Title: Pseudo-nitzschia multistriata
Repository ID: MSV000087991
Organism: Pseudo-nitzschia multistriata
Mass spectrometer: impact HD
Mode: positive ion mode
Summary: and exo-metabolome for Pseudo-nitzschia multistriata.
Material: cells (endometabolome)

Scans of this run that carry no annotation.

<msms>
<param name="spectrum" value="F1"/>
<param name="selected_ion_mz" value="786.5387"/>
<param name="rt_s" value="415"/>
<MZ>122.0586 123.0631 124.0495 125.0531 184.0465 194.9763 311.2398 325.2231 349.2245 439.1938 495.2630 496.2679 551.2499 551.3260 552.3312 557.4221 558.4206 559.4324 560.4335 561.4383 575.2516 595.4720 596.4825 607.3895 608.3973 617.4553 618.4550 663.4533 664.4563 665.4666</MZ>
<y>772 112 999 95 40 469 56 104 65 49 249 70 50 345 152 85 58 788 343 66 42 52 33 343 140 119 37 264 125 34</y>
</msms>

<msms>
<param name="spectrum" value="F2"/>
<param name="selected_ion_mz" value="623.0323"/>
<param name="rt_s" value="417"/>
<MZ>245.9158 287.9330 289.9237 290.9092 331.9397 351.9495 353.9447 373.9532 393.9608 411.9714 413.9679 415.9655 455.9815 457.9774 475.9863 477.9839 478.9808 540.0027 541.0059 558.0131 623.0316</MZ>
<y>37 38 47 42 114 56 38 38 193 54 112 136 181 63 224 384 42 930 114 335 999</y>
</msms>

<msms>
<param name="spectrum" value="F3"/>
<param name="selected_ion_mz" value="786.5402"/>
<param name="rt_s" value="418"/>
<MZ>122.0586 123.0618 124.0498 125.0534 127.0881 194.9760 311.2461 325.2213 349.2211 439.1956 495.2599 496.2653 551.2490 551.3254 552.3286 553.3211 557.4126 559.4305 560.4350 561.4379 595.4722 596.4728 607.3903 608.3948 609.3932 617.4552 618.4545 663.4531 664.4570 783.4339</MZ>
<y>919 122 967 81 50 495 31 139 54 35 339 111 80 458 113 36 91 999 355 46 48 37 347 162 47 154 56 236 135 53</y>
</msms>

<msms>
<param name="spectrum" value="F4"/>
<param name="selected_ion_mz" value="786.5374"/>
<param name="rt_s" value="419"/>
<MZ>122.0583 123.0620 124.0497 125.0513 127.0859 176.9631 184.0450 194.9757 309.2278 311.2407 325.2187 349.2203 439.1944 495.2621 496.2663 551.2456 551.3276 552.3262 553.3345 557.4077 559.4303 560.4347 561.4360 595.4715 596.4713 607.3902 608.3941 609.3995 617.4531 618.4567 663.4540 664.4581 783.4420 784.4295</MZ>
<y>911 86 917 75 54 31 37 743 34 70 89 82 70 315 41 72 425 89 36 120 999 277 68 100 58 330 148 48 185 34 272 106 51 38</y>
</msms>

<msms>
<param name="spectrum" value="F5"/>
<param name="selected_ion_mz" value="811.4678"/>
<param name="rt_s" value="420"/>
<MZ>150.0558 198.9482 285.2063 325.2206 347.2065 353.2558 555.2220 571.2222 577.2669 579.2149 579.2786 583.4346 584.4352 585.4473 586.4495 587.4534 807.4315 808.4366 809.4437 811.4616</MZ>
<y>39 42 33 32 46 33 52 31 45 38 52 395 186 999 416 92 46 237 200 199</y>
</msms>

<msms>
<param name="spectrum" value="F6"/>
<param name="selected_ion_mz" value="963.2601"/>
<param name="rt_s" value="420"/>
<MZ>72.9987 91.0140 149.0118 167.0248 168.0236 221.0633 225.0196 226.0205 239.0732 240.0749 241.0713 281.0343 284.9909 295.0888 299.0457 300.0450 301.0444 303.0053 341.0039 344.9637 355.0587 356.0581 357.0545 359.0170 360.0165 361.0134 373.0713 415.0299 416.0264 417.0250 418.9869 429.0828 430.0810 431.0834 503.1031 504.1048</MZ>
<y>83 97 118 574 60 59 399 66 744 138 115 157 183 72 999 373 88 80 119 87 728 215 144 867 212 231 70 246 184 102 176 482 140 97 152 59</y>
</msms>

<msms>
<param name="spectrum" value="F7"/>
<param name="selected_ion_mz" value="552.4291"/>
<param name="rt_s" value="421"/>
<MZ>105.0290 107.0445 109.0607 119.0477 121.0631 123.0792 133.0665 135.0447 135.0821 143.0511 145.0683 147.0831 157.0693 159.0858 161.1006 163.1165 169.0705 171.0862 173.1029 175.1202 177.1325 183.0885 187.1203 191.1156 195.0914 197.1059 205.1330 209.1055 211.1232 336.2321 349.2388 459.3572 460.3588 472.3618 473.3655 550.6245</MZ>
<y>211 247 151 402 289 182 305 185 152 207 249 229 352 260 179 136 179 284 203 169 169 144 207 196 154 279 999 146 192 246 175 439 210 340 172 223</y>
</msms>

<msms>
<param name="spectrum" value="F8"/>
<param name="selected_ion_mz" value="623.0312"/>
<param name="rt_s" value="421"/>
<MZ>205.1344 269.9171 287.9322 289.9256 329.9446 331.9417 351.9474 353.9439 373.9507 393.9599 413.9706 415.9631 455.9803 457.9751 475.9884 477.9828 478.9834 540.0033 541.0059 558.0143 623.0322</MZ>
<y>50 38 37 38 38 94 69 39 53 142 134 127 149 51 195 302 47 838 105 268 999</y>
</msms>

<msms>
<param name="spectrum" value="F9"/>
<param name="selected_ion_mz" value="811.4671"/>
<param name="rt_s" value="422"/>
<MZ>150.0594 153.1080 198.9474 230.9679 285.2269 347.2098 351.2350 353.2534 573.2285 575.2427 579.2801 583.4301 584.4285 585.4478 586.4495 587.4579 807.4429 808.4351 809.4478 811.4620</MZ>
<y>36 34 39 48 34 35 41 58 38 38 38 399 83 999 347 104 37 129 167 187</y>
</msms>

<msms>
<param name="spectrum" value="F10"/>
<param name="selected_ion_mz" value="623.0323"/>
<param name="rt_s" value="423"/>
<MZ>165.0967 205.1336 289.9268 291.9230 331.9410 351.9475 393.9597 413.9690 415.9638 455.9800 457.9775 472.3627 475.9879 477.9844 540.0035 541.0068 558.0143 623.0330</MZ>
<y>62 105 50 40 100 65 129 107 131 123 52 40 203 303 791 87 263 999</y>
</msms>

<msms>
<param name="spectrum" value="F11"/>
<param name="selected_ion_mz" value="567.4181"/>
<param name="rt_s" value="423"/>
<MZ>95.0428 109.0610 119.0468 121.0639 123.0419 123.0810 133.0661 135.0435 135.0811 147.0825 149.0639 157.0710 159.0855 161.1010 165.0961 171.0844 183.0869 191.1165 197.1038 199.1221 205.1336 206.1362 231.1517 270.1765 271.1890 282.2605 283.1859 283.2691 299.2894 310.2957 311.2991 327.3204 459.3620 475.3500 476.3559 567.4172</MZ>
<y>214 214 260 237 374 276 329 274 233 306 192 184 405 173 541 270 256 674 224 166 999 325 201 173 178 407 183 158 199 498 166 239 166 393 228 729</y>
</msms>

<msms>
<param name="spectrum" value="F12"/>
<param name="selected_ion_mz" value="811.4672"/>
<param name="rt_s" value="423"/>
<MZ>150.0595 198.9473 230.9704 285.2075 347.2093 349.2194 351.2405 353.2551 555.2153 575.2416 579.2755 583.4302 584.4354 585.4478 586.4512 587.4587 627.4642 808.4459 809.4462 811.4665</MZ>
<y>53 48 44 30 35 33 44 108 37 31 46 289 118 999 407 64 33 209 182 205</y>
</msms>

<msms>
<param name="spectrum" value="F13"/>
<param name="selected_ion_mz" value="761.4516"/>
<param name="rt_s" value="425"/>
<MZ>102.0864 184.0465 285.2257 307.2131 311.2532 325.2200 495.2565 535.4294 536.4335 537.4435 551.2499 551.3228 552.3348 607.3896 608.3940 663.4733 758.6389 761.4549</MZ>
<y>156 236 42 45 35 132 75 999 317 78 112 98 36 44 30 31 32 126</y>
</msms>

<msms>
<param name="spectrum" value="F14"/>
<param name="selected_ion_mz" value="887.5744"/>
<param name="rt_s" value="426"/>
<MZ>122.0591 473.2309 487.2450 515.2421 516.2486 517.2515 533.2499 547.2687 548.2787 549.2473 550.2493 551.2631 575.2639 576.2662 577.2610 578.2629 591.2643 592.2684 593.2728 594.2796 607.2625 608.2675 609.2688 610.2660 611.2950 622.0333 661.4854 662.4847 869.5532 870.5591 871.5607 884.4969 884.5570 885.4697 885.5584 887.5769</MZ>
<y>32 54 47 228 57 24 23 39 41 136 67 23 497 163 25 26 22 74 116 33 20 96 267 107 58 31 38 33 96 43 24 35 21 47 38 999</y>
</msms>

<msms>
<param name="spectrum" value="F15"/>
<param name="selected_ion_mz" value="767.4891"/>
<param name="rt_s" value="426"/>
<MZ>91.0107 98.9408 102.0865 107.0442 108.0406 111.0774 117.0309 119.0457 131.0476 133.0656 135.0791 143.0531 149.0991 154.9788 157.0689 159.0870 173.1026 184.0420 185.1002 194.9767 201.1360 267.1892 285.2032 309.2253 311.2432 312.2478 359.2458 360.2483 365.2542 538.4302 595.4731 596.4793 597.4733 607.3935 609.3891 765.4337</MZ>
<y>100 67 581 117 193 85 91 109 90 83 71 75 77 74 94 105 82 80 94 141 149 139 117 92 962 275 98 76 70 89 999 461 98 97 80 89</y>
</msms>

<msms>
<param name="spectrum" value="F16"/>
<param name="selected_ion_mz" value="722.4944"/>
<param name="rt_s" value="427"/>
<MZ>439.1970 440.2006 495.2615 496.2640 497.2687 551.3261 552.3305 553.3336 607.3923 608.3951 609.3940 663.4546 664.4593 665.4659 685.4377 686.4423</MZ>
<y>199 59 799 229 64 999 350 75 804 326 86 407 134 54 157 34</y>
</msms>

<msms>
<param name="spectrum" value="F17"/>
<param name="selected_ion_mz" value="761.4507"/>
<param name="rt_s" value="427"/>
<MZ>102.0866 184.0443 185.0500 194.9743 325.2206 326.2218 495.2611 535.4307 536.4332 537.4389 549.2244 551.2445 551.3276 607.3899 758.6235 761.4521</MZ>
<y>70 185 38 38 204 31 41 999 338 78 35 86 61 49 37 156</y>
</msms>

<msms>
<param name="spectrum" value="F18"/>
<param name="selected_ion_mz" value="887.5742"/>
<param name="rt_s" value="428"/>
<MZ>207.1013 222.0676 235.1105 459.2257 488.2417 515.2415 516.2393 519.2343 533.2582 539.2383 548.2719 549.2474 550.2477 575.2657 576.2615 577.2562 591.2576 592.2660 593.2760 594.2828 595.4660 606.2375 607.2425 608.2634 609.2679 610.2737 611.2701 612.2886 622.0314 661.4752 662.4913 663.4818 869.5524 870.5670 885.5657 887.5751</MZ>
<y>33 30 53 31 38 172 56 58 64 38 42 100 39 355 159 33 50 206 255 52 33 33 30 172 308 182 36 41 47 92 32 35 98 62 102 999</y>
</msms>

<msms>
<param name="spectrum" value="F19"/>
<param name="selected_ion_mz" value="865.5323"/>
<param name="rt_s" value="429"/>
<MZ>533.2513 534.2554 535.2604 592.2663 593.2733 594.2780 595.2799 865.5314</MZ>
<y>475 166 35 367 999 329 82 817</y>
</msms>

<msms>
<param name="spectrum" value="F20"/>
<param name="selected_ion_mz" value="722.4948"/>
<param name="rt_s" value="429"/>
<MZ>439.1960 440.2002 495.2611 496.2640 497.2673 551.3268 552.3293 553.3295 607.3897 608.3953 609.3962 663.4557 664.4604 665.4620 685.4366 686.4432</MZ>
<y>199 36 999 263 57 982 365 51 844 316 75 449 202 56 157 44</y>
</msms>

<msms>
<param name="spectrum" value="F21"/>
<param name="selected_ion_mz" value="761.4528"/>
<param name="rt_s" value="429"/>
<MZ>102.0868 184.0456 248.9849 325.2222 495.2569 535.4301 536.4336 537.4375 551.2443 551.3227 552.2468 758.6230 761.4495</MZ>
<y>46 128 31 143 53 999 261 38 79 31 31 40 125</y>
</msms>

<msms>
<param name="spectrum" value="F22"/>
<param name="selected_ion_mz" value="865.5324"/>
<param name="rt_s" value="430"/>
<MZ>531.2353 533.2512 534.2531 591.2574 592.2662 593.2744 594.2772 595.2807 863.5165 865.5336</MZ>
<y>39 430 161 74 372 999 383 67 33 758</y>
</msms>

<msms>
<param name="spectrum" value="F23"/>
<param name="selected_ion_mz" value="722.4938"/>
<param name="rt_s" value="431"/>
<MZ>439.1959 495.2612 496.2641 497.2673 551.3250 552.3287 553.3334 607.3895 608.3934 609.3951 663.4548 664.4589 665.4617 685.4399</MZ>
<y>188 943 305 67 999 343 70 767 312 84 426 225 59 119</y>
</msms>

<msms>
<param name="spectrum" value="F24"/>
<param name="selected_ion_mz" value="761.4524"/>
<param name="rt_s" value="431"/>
<MZ>102.0866 184.0454 230.9682 248.9820 285.2262 325.2221 535.4294 536.4334 537.4376 551.2487 551.3252 552.2504 607.3976 758.6212 761.4470</MZ>
<y>70 91 33 48 61 171 999 371 77 129 30 39 30 31 150</y>
</msms>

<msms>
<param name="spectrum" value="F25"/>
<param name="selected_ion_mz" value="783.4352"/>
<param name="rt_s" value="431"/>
<MZ>118.0824 119.0885 122.0582 123.0599 124.0499 125.0541 184.0460 194.9763 270.9666 329.0182 349.2293 439.1971 440.2023 495.2636 496.2648 551.3271 552.3287 555.2177 556.2260 557.2232 557.4235 559.4299 560.4341 595.4728 607.3909 608.3939 663.4526 664.4572 781.4250 783.4346</MZ>
<y>70 24 771 93 434 30 117 44 33 34 27 27 24 178 32 291 58 234 91 27 27 256 102 40 208 67 178 57 97 999</y>
</msms>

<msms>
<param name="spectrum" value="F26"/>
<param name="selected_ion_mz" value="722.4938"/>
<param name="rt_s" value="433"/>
<MZ>383.1281 439.1952 440.1999 495.2611 496.2651 497.2699 551.3261 552.3294 553.3309 607.3909 608.3949 609.3974 663.4554 664.4592 665.4614 685.4364</MZ>
<y>36 175 56 991 269 43 999 360 72 772 383 82 460 220 38 151</y>
</msms>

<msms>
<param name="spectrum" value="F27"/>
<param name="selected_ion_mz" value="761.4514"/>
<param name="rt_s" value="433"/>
<MZ>102.0869 184.0459 189.0641 248.9827 325.2191 535.4308 536.4329 537.4387 551.2485 551.3254 663.4611 758.6312 761.4521</MZ>
<y>59 112 34 41 171 999 347 49 121 51 34 37 129</y>
</msms>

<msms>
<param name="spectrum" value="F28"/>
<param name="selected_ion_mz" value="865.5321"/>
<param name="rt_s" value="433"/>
<MZ>207.0972 517.2186 531.2354 532.2407 533.2469 534.2504 590.2515 591.2609 592.2636 593.2753 594.2751 637.4747 783.4387 863.5176 865.5261</MZ>
<y>42 39 487 164 193 57 385 999 518 479 190 63 46 436 313</y>
</msms>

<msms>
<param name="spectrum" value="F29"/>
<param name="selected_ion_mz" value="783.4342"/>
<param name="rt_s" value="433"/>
<MZ>118.0832 122.0588 123.0606 124.0497 125.0536 184.0457 194.9761 495.2611 496.2663 551.3290 552.3282 553.2067 555.2175 556.2263 557.2192 557.4161 559.4338 560.4356 596.4770 607.3923 608.3935 663.4551 664.4570 781.4199 783.4351</MZ>
<y>50 653 99 485 21 111 20 164 44 282 60 26 257 60 40 22 182 56 23 248 72 191 52 92 999</y>
</msms>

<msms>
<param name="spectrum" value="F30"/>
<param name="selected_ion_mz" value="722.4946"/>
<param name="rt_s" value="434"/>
<MZ>439.1954 440.1979 495.2611 496.2653 497.2727 551.3257 552.3304 553.3350 607.3923 608.3937 609.3958 663.4559 664.4572 665.4648 685.4371</MZ>
<y>186 37 907 280 43 999 425 77 777 301 65 491 252 55 124</y>
</msms>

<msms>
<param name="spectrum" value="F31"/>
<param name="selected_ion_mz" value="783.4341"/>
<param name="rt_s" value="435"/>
<MZ>118.0838 122.0589 123.0591 124.0500 125.0557 184.0455 194.9756 270.9622 329.0157 439.1996 495.2595 496.2594 551.3257 552.3282 555.2181 556.2117 557.2243 557.4111 559.4312 560.4343 561.4472 595.4761 607.3889 608.3888 663.4549 664.4528 781.4233 783.4347</MZ>
<y>52 799 43 624 24 114 27 30 26 31 240 41 259 47 306 65 29 27 124 68 26 34 267 72 179 38 84 999</y>
</msms>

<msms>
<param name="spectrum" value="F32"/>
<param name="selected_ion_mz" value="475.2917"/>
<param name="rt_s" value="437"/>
<MZ>95.0486 97.0212 123.0038 124.0487 133.0609 137.0242 139.0802 149.0627 149.0965 163.0866 215.0719 251.0251 252.0292 269.0418 307.0933 308.0984 363.1599 364.1672 419.2226 473.3402</MZ>
<y>36 87 41 82 60 44 49 43 45 60 38 761 200 63 999 94 617 160 54 168</y>
</msms>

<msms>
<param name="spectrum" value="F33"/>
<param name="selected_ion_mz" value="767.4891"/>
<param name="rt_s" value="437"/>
<MZ>83.0400 93.0243 97.0580 102.0865 105.0269 108.0407 109.0439 117.0319 119.0472 121.0624 133.0653 137.0930 143.0531 145.0688 154.9741 159.0878 169.0668 194.9793 201.1365 237.2032 267.1960 309.2261 311.2430 312.2462 341.2315 359.2470 365.2511 536.4333 537.4231 551.3294 552.3311 595.4682 596.4728 597.4719 607.3855 765.4321</MZ>
<y>145 92 82 252 63 231 43 43 78 71 78 44 80 124 47 46 44 85 57 61 75 98 999 169 89 82 51 120 62 121 95 654 266 95 98 161</y>
</msms>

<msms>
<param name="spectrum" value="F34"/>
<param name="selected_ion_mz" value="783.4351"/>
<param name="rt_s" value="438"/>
<MZ>118.0830 122.0587 123.0604 124.0494 184.0444 273.1621 329.0124 495.2627 496.2612 551.3273 552.3336 555.2186 556.2227 557.2176 559.4315 560.4323 561.4504 595.4745 607.3898 608.3936 663.4562 664.4577 781.4213 783.4352</MZ>
<y>34 678 43 487 129 23 21 167 38 301 76 309 55 24 113 35 73 31 243 75 177 48 132 999</y>
</msms>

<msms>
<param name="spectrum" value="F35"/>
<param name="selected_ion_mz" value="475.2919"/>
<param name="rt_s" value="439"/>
<MZ>80.0021 95.0430 100.0341 123.0437 124.0523 147.0841 174.9887 207.0953 237.0903 251.0246 252.0285 307.0943 308.0976 309.1073 363.1619 364.1631 419.1573 419.2335 473.2447 473.3360</MZ>
<y>50 47 71 66 43 62 68 51 44 999 167 910 193 77 972 182 44 111 45 102</y>
</msms>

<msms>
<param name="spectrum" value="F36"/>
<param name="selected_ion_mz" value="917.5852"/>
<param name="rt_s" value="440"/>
<MZ>262.2317 552.2527 561.2408 578.2489 579.2565 580.2540 589.2443 590.2493 591.2696 607.2592 609.2697 620.2601 621.2698 622.0311 622.2715 623.2728 624.2640 638.2701 639.2795 640.2850 641.2719 643.2416 645.2239 664.4658 899.5759 900.5787 901.5934 917.5876</MZ>
<y>32 46 76 51 223 68 86 113 48 60 36 56 999 45 373 125 32 299 677 289 126 50 40 55 152 176 75 536</y>
</msms>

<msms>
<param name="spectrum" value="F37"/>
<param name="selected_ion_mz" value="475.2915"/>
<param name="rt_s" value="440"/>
<MZ>95.0422 97.0229 109.0614 111.0395 121.0618 122.0579 123.0456 124.0486 173.0533 174.9873 179.0772 251.0254 252.0276 307.0932 308.0961 363.1600 364.1605 381.1708 419.2292 473.3323</MZ>
<y>32 59 42 39 35 34 104 50 50 43 57 841 74 999 157 732 70 47 42 48</y>
</msms>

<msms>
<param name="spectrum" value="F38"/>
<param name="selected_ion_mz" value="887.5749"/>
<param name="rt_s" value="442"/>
<MZ>515.2440 516.2421 531.2381 533.2477 547.2609 549.2434 575.2623 576.2618 591.2650 592.2629 593.2761 594.2794 607.2570 608.2640 609.2676 610.2694 809.5334 827.5571 828.5576 829.5631 855.5453 856.5526 885.5546 887.5744</MZ>
<y>12 6 5 19 5 9 16 7 13 23 61 21 10 12 28 12 6 34 14 9 11 7 14 999</y>
</msms>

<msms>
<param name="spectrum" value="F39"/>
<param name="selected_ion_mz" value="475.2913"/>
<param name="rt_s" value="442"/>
<MZ>84.9814 123.0413 124.0497 137.0199 141.0541 147.0824 153.0624 169.0563 251.0258 252.0313 253.0314 267.0593 269.1136 307.0938 308.0980 363.1610 364.1635 407.1894 419.2208 473.3399</MZ>
<y>40 72 60 40 38 55 37 43 759 183 49 36 49 999 133 621 167 40 76 91</y>
</msms>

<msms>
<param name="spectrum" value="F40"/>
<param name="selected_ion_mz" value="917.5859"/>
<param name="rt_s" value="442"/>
<MZ>262.2352 520.2369 533.2520 553.2648 561.2476 578.2508 579.2624 580.2738 589.2383 590.2549 592.2689 593.2803 607.2564 620.2617 621.2712 622.0322 622.2719 623.2770 627.2280 637.2696 638.2708 639.2777 640.2905 641.2208 641.2855 886.5526 899.5792 900.5715 901.5757 914.5150 917.5868</MZ>
<y>47 39 55 50 43 79 149 41 57 60 52 41 119 58 999 50 497 89 56 66 295 797 348 38 69 38 219 121 45 46 899</y>
</msms>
